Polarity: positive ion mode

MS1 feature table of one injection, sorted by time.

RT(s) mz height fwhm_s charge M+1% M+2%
1031 690.688 4.2e1 9 - - -
1031 611.633 3.1e1 12 - - -
1031 498.507 2.0e1 6 - - -
1031 726.712 1.5e1 4 - - -
1032 650.673 4.9e1 5 - - -
1032 574.541 4.4e1 12 - - -
1032 523.498 3.4e1 7 - - -
1032 391.294 3.2e1 2 - - -
1032 519.460 2.3e1 4 - - -
1032 265.969 1.9e1 4 - - -
1032 655.585 1.8e1 4 - - -
1032 304.975 1.5e1 8 - - -
1032 575.528 4.7e1 4 - - -
1032 399.312 3.3e1 7 - - -
1032 631.604 2.6e1 6 - - -
1032 569.586 2.5e1 4 - - -
1032 684.219 2.5e1 3 - - -
1032 703.680 2.4e1 5 - - -
1032 499.517 1.2e1 4 - - -
1033 666.681 4.2e1 7 - - -
1033 619.593 4.2e1 6 - - -
1033 339.354 3.9e1 12 - - -
1033 535.498 3.8e1 4 - - -
1033 510.505 3.5e1 8 - - -
1033 633.620 3.4e1 4 - - -
1033 698.667 3.1e1 4 - - -
1033 584.501 2.3e1 3 - - -
1033 371.287 2.0e1 3 - - -
1033 626.663 1.9e1 3 - - -
1033 504.453 1.6e1 4 - - -
1033 524.522 4.5e1 9 - - -
1033 652.666 4.4e1 3 - - -
1033 702.700 4.1e1 3 - - -
1033 534.506 4.1e1 11 - - -
1033 637.643 3.8e1 5 - - -
1033 600.555 3.4e1 6 - - -
1033 704.692 3.0e1 7 - - -
1033 421.335 2.9e1 8 - - -
1033 532.483 2.6e1 7 - - -
1033 714.696 2.3e1 3 - - -
1034 600.542 3.9e1 10 - - -
1034 686.651 3.9e1 5 - - -
1034 526.436 2.2e1 4 - - -
1034 527.432 2.0e1 5 - - -
1034 717.549 1.8e1 4 - - -
1035 702.690 4.3e1 8 - - -
1035 573.505 3.9e1 3 - - -
1035 112.089 2.1e1 14 - - -
1035 685.216 1.8e1 4 - - -
1035 565.546 4.7e1 7 - - -
1035 719.556 3.2e1 15 - - -
1035 712.694 2.1e1 5 - - -
1035 424.373 1.7e1 4 - - -
1036 660.636 4.5e1 3 - - -
1036 674.658 4.5e1 12 - - -
1036 575.538 3.2e1 3 - - -
1036 598.628 3.1e1 5 - - -
1036 728.709 2.2e1 5 - - -
1036 158.973 1.9e1 7 - - -
1036 504.457 1.9e1 4 - - -
1036 442.309 1.7e1 5 - - -
1036 327.259 1.7e1 7 - - -
1036 497.479 1.6e1 4 - - -
1036 615.559 4.3e1 7 - - -
1036 572.514 3.3e1 6 - - -
1036 511.497 2.7e1 5 - - -
1036 533.482 2.7e1 8 - - -
1036 570.605 2.4e1 7 - - -
1036 853.471 2.1e1 5 - - -
1036 558.504 1.9e1 4 - - -
1036 394.348 1.7e1 6 - - -
1036 514.553 1.6e1 2 - - -
1036 359.256 1.3e1 6 - - -
1037 217.112 3.6e1 16 - - -
1037 413.278 3.4e1 3 - - -
1037 661.640 3.4e1 3 - - -
1037 585.520 3.1e1 10 - - -
1037 265.973 3.1e1 6 - - -
1037 698.227 2.4e1 6 - - -
1037 791.611 1.6e1 4 - - -
1037 407.338 1.3e1 4 - - -
1037 588.549 4.5e1 15 - - -
1037 628.575 3.8e1 7 - - -
1037 560.522 3.7e1 12 - - -
1037 520.497 3.1e1 4 - - -
1037 391.293 2.6e1 8 - - -
1037 112.092 2.4e1 12 - - -
1037 684.221 2.2e1 4 - - -
1037 681.725 1.8e1 4 - - -
1037 393.300 1.7e1 6 - - -
1037 689.546 1.6e1 4 - - -
1037 845.677 1.3e1 6 - - -
1038 540.556 4.5e1 12 - - -
1038 658.633 4.5e1 15 - - -
1038 649.639 3.6e1 6 - - -
1038 692.700 3.5e1 7 - - -
1038 583.600 3.5e1 9 - - -
1038 706.715 3.1e1 7 - - -
1038 626.552 1.9e1 4 - - -
1038 103.962 1.8e1 3 - - -
1038 358.275 1.3e1 3 - - -
1038 686.212 1.0e1 2 - - -
1038 595.607 4.4e1 10 - - -
1038 647.640 3.5e1 8 - - -
1038 535.489 3.2e1 5 - - -
1038 226.961 1.9e1 10 - - -
1038 542.443 1.2e1 4 - - -
1038 136.024 1.0e1 4 - - -
1039 577.552 4.1e1 17 - - -
1039 401.291 4.1e1 5 - - -
1039 688.669 4.0e1 6 - - -
1039 102.131 2.7e1 4 - - -
1039 528.552 2.1e1 4 - - -
1039 746.750 1.3e1 4 - - -
1039 551.531 4.8e1 7 - - -
1039 621.622 3.9e1 4 - - -
1039 217.109 3.3e1 10 - - -
1039 575.526 3.2e1 5 - - -
1039 545.487 2.7e1 4 - - -
1039 669.619 2.7e1 4 - - -
1039 484.391 2.1e1 2 - - -
1039 596.473 9.9e0 6 - - -
1040 609.614 4.5e1 4 - - -
1040 623.630 3.5e1 3 - - -
1040 718.732 2.3e1 5 - - -
1040 371.287 2.0e1 4 - - -
1040 691.704 1.8e1 3 - - -
1040 149.937 1.3e1 4 - - -
1040 760.777 1.3e1 5 - - -
1040 475.392 1.3e1 5 - - -
1040 693.512 2.2e1 4 - - -
1040 341.270 1.6e1 3 - - -
1041 656.620 4.2e1 5 - - -
1041 496.492 3.2e1 7 1 38 -
1041 531.468 2.6e1 4 - - -
1041 429.318 2.5e1 8 - - -
1041 102.092 2.2e1 7 - - -
1041 518.467 2.1e1 3 - - -
1041 519.451 2.1e1 5 - - -
1041 415.295 2.1e1 6 - - -
1041 575.536 3.5e1 6 - - -
1041 487.367 3.0e1 14 - - -
1041 663.660 2.9e1 6 - - -
1041 539.540 2.8e1 4 - - -
1041 613.549 2.5e1 2 - - -
1041 515.435 1.9e1 6 - - -
1041 790.615 1.3e1 3 - - -
1041 183.194 1.3e1 6 - - -
1042 690.684 4.5e1 4 - - -
1042 146.983 4.2e1 10 - - -
1042 586.532 3.6e1 4 - - -
1042 545.459 3.4e1 4 - - -
1042 313.240 3.2e1 23 - - -
1042 611.643 3.2e1 3 - - -
1042 570.589 2.8e1 3 - - -
1042 129.990 2.3e1 4 - - -
1042 587.523 4.3e1 5 - - -
1042 406.331 3.1e1 6 - - -
1042 541.555 1.7e1 5 - - -
1042 410.366 1.5e1 4 - - -
1042 954.622 1.2e1 4 - - -
1043 553.549 4.3e1 22 - - -
1043 551.537 4.1e1 14 - - -
1043 661.647 3.3e1 6 - - -
1043 561.514 3.2e1 3 - - -
1043 611.535 3.0e1 7 - - -
1043 667.702 2.1e1 3 - - -
1043 625.534 2.0e1 5 - - -
1043 497.483 1.8e1 8 - - -
1043 421.336 1.4e1 5 - - -
1043 562.544 5.0e1 6 - - -
1043 625.650 3.5e1 7 - - -
1043 518.464 1.7e1 4 - - -
1043 305.162 1.0e1 3 - - -
1044 638.662 4.9e1 3 - - -
1044 357.270 4.3e1 12 - - -
1044 102.132 3.4e1 6 - - -
1044 401.299 3.2e1 4 - - -
1044 509.482 2.4e1 4 - - -
1044 671.628 1.8e1 4 - - -
1044 532.480 3.2e1 4 - - -
1044 385.301 2.9e1 14 - - -
1044 443.340 2.6e1 9 - - -
1044 714.686 2.5e1 7 - - -
1044 512.529 2.4e1 4 - - -
1044 584.511 2.4e1 4 - - -
1044 491.423 1.2e1 4 - - -
1045 676.665 4.5e1 7 - - -
1045 560.511 3.5e1 6 - - -
1045 445.323 3.3e1 9 - - -
1045 659.631 2.7e1 4 - - -
1045 722.662 2.5e1 4 - - -
1045 569.596 2.4e1 3 - - -
1045 505.452 1.8e1 6 - - -
1045 446.320 1.2e1 5 - - -
1045 526.525 3.7e1 5 - - -
1045 629.578 3.0e1 6 - - -
1045 702.563 2.1e1 4 - - -
1046 595.594 4.7e1 5 - - -
1046 619.601 3.5e1 5 - - -
1046 597.510 2.5e1 5 - - -
1046 712.676 2.1e1 4 - - -
1046 555.584 2.1e1 3 - - -
1046 544.485 1.7e1 5 - - -
1046 593.581 4.3e1 3 - - -
1046 635.634 3.4e1 6 - - -
1046 597.626 3.2e1 16 - - -
1046 882.499 3.2e1 4 - - -
1046 720.737 2.5e1 2 - - -
1046 103.961 1.6e1 5 - - -
1046 147.936 1.3e1 4 - - -
1046 513.414 1.2e1 5 - - -
1046 759.629 1.1e1 4 - - -
1047 801.551 5.0e1 3 - - -
1047 686.456 4.6e1 5 - - -
1047 1575.069 4.2e1 2 - - -
1047 690.701 3.7e1 3 - - -
1047 559.487 3.1e1 6 - - -
1047 528.428 2.2e1 3 - - -
1047 837.601 1.8e1 5 - - -
1047 112.088 1.8e1 5 - - -
1047 805.487 4.9e1 3 - - -
1047 725.421 4.6e1 4 - - -
1047 780.531 3.9e1 4 - - -
1047 822.610 3.8e1 2 - - -
1047 704.705 3.6e1 3 - - -
1047 599.527 2.6e1 4 - - -
1047 583.611 2.5e1 8 - - -
1047 839.460 2.3e1 4 - - -
1047 413.277 1.9e1 2 - - -
1047 519.465 1.9e1 8 - - -
1047 557.472 1.6e1 3 - - -
1047 507.474 1.6e1 5 - - -
1048 626.591 3.8e1 4 - - -
1048 763.535 3.5e1 6 - - -
1048 691.689 2.8e1 7 - - -
1048 581.588 4.3e1 21 - - -
1048 524.518 4.1e1 7 - - -
1048 663.661 4.0e1 4 - - -
1048 682.637 2.6e1 4 - - -
1048 473.346 1.9e1 8 - - -
1048 752.531 1.2e1 5 - - -
1049 586.526 3.6e1 8 - - -
1049 535.504 2.9e1 6 - - -
1049 625.637 2.3e1 6 - - -
1049 339.347 1.9e1 2 - - -
1049 670.627 3.1e1 6 - - -
1049 520.485 2.9e1 6 - - -
1049 661.655 2.8e1 3 - - -
1049 556.583 2.5e1 26 - - -
1050 656.612 3.6e1 6 - - -
1050 651.655 3.6e1 9 - - -
1050 643.596 3.1e1 11 - - -
1050 647.623 2.9e1 4 - - -
1050 102.128 2.8e1 6 - - -
1050 659.643 2.6e1 5 - - -
1050 399.310 2.5e1 7 - - -
1050 555.570 2.3e1 3 - - -
1050 509.484 1.9e1 4 - - -
1050 681.635 1.6e1 3 - - -
1050 304.985 1.4e1 4 - - -
1050 136.027 1.1e1 7 - - -
1050 692.708 3.8e1 7 - - -
1050 506.469 2.7e1 4 - - -
1050 724.687 1.9e1 4 - - -
1051 600.554 3.8e1 4 - - -
1051 549.523 3.5e1 14 - - -
1051 599.546 3.3e1 11 - - -
1051 730.724 2.1e1 6 - - -
1051 626.676 2.0e1 4 - - -
1051 720.735 2.0e1 5 - - -
1051 391.293 1.9e1 11 - - -
1051 659.509 1.4e1 3 - - -
1051 595.601 5.0e1 6 - - -
1051 522.508 4.2e1 18 - - -
1051 533.487 3.2e1 3 - - -
1051 765.546 2.7e1 4 - - -
1051 484.486 1.7e1 7 - - -
1052 577.552 4.3e1 7 - - -
1052 621.612 4.1e1 16 - - -
1052 541.565 2.0e1 5 - - -
1052 327.253 1.7e1 5 - - -
1052 664.475 1.4e1 3 - - -
1052 690.685 4.2e1 10 - - -
1052 633.608 3.7e1 12 - - -
1052 560.520 3.5e1 9 - - -
1052 586.536 3.1e1 9 - - -
1052 523.498 2.7e1 6 - - -
1052 764.540 2.6e1 11 - - -
1052 528.553 2.4e1 5 - - -
1052 626.561 2.2e1 5 - - -
1053 692.687 4.7e1 5 - - -
1053 658.635 4.5e1 11 - - -
1053 565.546 4.3e1 16 - - -
1053 534.506 4.1e1 5 - - -
1053 619.608 3.4e1 7 - - -
1053 682.666 2.6e1 4 - - -
1053 746.593 1.5e1 5 - - -
1053 588.554 4.9e1 15 - - -
1053 536.524 4.9e1 10 - - -
1053 574.535 4.8e1 13 - - -
1053 676.671 4.6e1 7 - - -
1053 575.531 3.7e1 8 - - -
1053 663.469 3.5e1 9 - - -
1053 628.574 3.5e1 4 - - -
1053 546.506 3.4e1 8 - - -
1053 641.578 2.9e1 5 - - -
1053 498.509 2.8e1 6 - - -
1053 492.450 2.5e1 4 - - -
1054 526.532 4.2e1 4 - - -
1054 642.602 3.7e1 8 - - -
1054 751.546 3.1e1 6 - - -
1054 685.439 2.6e1 12 - - -
1054 112.091 2.2e1 7 - - -
1054 688.671 4.2e1 12 - - -
1054 629.575 3.2e1 5 - - -
1054 508.480 2.7e1 5 - - -
1054 643.578 2.5e1 7 - - -
1054 657.607 1.9e1 5 - - -
1054 424.379 1.4e1 5 - - -
1054 410.345 1.1e1 3 - - -
1055 102.132 3.2e1 6 - - -
1055 665.688 2.8e1 3 - - -
1055 489.345 2.5e1 7 - - -
1055 505.465 1.2e1 3 - - -
1055 401.292 3.8e1 15 - - -
1055 555.563 2.6e1 4 - - -
1055 415.299 1.8e1 7 - - -
1056 593.578 4.8e1 5 - - -
1056 609.606 4.2e1 4 - - -
1056 647.628 3.5e1 10 - - -
1056 784.192 2.6e1 2 - - -
1056 705.511 2.1e1 4 - - -
1056 149.936 1.2e1 4 - - -
1056 797.181 4.6e1 4 - - -
1056 688.680 4.3e1 5 - - -
1056 798.170 4.1e1 3 - - -
1056 546.494 3.5e1 5 - - -
1056 385.301 2.9e1 4 - - -
1056 406.341 2.4e1 6 - - -
1056 569.591 2.3e1 8 - - -
1056 959.579 2.1e1 3 - - -
1056 733.560 1.8e1 4 - - -
1056 659.647 1.8e1 6 - - -
1056 585.625 1.0e1 4 - - -
1057 751.529 3.0e1 6 1 56 -
1057 668.624 2.8e1 5 - - -
1057 273.178 1.9e1 4 - - -
1057 341.274 1.8e1 14 - - -
1057 593.590 4.2e1 3 - - -
1057 524.527 3.8e1 7 - - -
1057 385.293 3.3e1 4 - - -
1057 313.240 2.5e1 3 - - -
1057 495.471 1.6e1 7 - - -
1057 124.093 1.5e1 8 - - -
1057 270.985 1.2e1 5 - - -
1057 135.011 1.1e1 7 - - -
1058 603.561 4.7e1 11 - - -
1058 538.541 4.5e1 3 - - -
1058 577.540 4.3e1 6 - - -
1058 635.632 3.9e1 15 - - -
1058 654.634 3.7e1 3 - - -
1058 661.639 2.6e1 6 - - -
1058 533.488 2.4e1 4 - - -
1058 197.981 1.7e1 4 - - -
1058 526.543 4.7e1 4 1 30 -
1058 430.919 3.8e1 8 - - -
1058 129.993 3.1e1 15 - - -
1058 763.542 1.7e1 4 - - -
1059 642.591 4.4e1 6 - - -
1059 670.626 3.6e1 12 - - -
1059 651.668 3.4e1 5 - - -
1059 675.663 2.7e1 14 - - -
1059 430.928 2.6e1 4 - - -
1059 498.506 2.3e1 3 - - -
1059 709.527 2.1e1 6 - - -
1059 707.508 2.0e1 6 - - -
1059 242.935 1.7e1 3 - - -
1059 490.454 1.6e1 4 - - -
1059 466.436 1.0e1 5 - - -
1059 563.530 4.8e1 6 - - -
1059 537.523 3.0e1 4 - - -
1059 584.612 2.8e1 9 - - -
1059 657.622 2.2e1 6 - - -
1059 627.678 1.1e1 5 - - -
1060 357.270 3.3e1 6 - - -
1060 543.458 1.8e1 5 - - -
1060 452.405 1.7e1 6 - - -
1060 497.487 1.6e1 5 - - -
1060 567.570 4.8e1 6 - - -
1060 658.625 3.9e1 4 - - -
1060 661.653 3.3e1 6 - - -
1060 217.113 2.8e1 4 - - -
1060 716.705 2.7e1 4 - - -
1060 516.441 1.3e1 4 - - -
1060 281.940 1.2e1 5 - - -
1061 522.500 3.8e1 5 - - -
1061 534.506 3.5e1 6 - - -
1061 371.279 2.4e1 10 - - -
1061 740.708 1.9e1 4 - - -
